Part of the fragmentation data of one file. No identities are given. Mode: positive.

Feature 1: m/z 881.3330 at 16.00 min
153.1270 3
171.1380 4
189.1490 4
293.1230 5
326.2110 27
327.2150 6
348.2150 8
360.2830 3
652.3980 3
673.3770 100
689.3440 5
695.3590 15
705.3130 3
831.3330 3

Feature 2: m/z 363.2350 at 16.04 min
247.2270 7
269.2090 100
270.2120 15
291.2530 4
299.1620 3
313.2350 62

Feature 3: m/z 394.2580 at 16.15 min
226.9520 100
344.2580 5

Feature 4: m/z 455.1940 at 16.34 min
383.2120 59
405.1940 100

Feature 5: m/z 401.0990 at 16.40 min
298.2170 100
300.2230 2
335.1250 12
336.1290 2
351.0990 4

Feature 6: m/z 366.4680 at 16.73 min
316.2270 100

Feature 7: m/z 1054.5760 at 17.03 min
339.2890 8
462.2980 5
475.2130 3
481.3120 100
483.3170 2
499.2820 7
499.7840 4
504.2960 5
592.2600 6
661.2500 2
959.6100 11
960.6130 6
981.5910 8
982.5940 4
1003.5730 5
1004.5760 2

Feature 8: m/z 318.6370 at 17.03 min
260.1330 100
268.6370 98

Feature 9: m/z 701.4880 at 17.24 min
649.4720 100
651.4880 88

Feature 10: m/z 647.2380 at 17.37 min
321.2400 47
597.2380 100

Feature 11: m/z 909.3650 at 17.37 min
309.2040 12
313.2740 59
387.3100 14
388.3140 3
485.2870 25
486.2910 5
679.4260 10
680.4290 4
696.4530 3
701.4080 100
702.4120 38
703.4140 9
717.3760 3
859.3650 3

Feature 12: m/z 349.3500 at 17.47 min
298.3470 100
299.3500 22
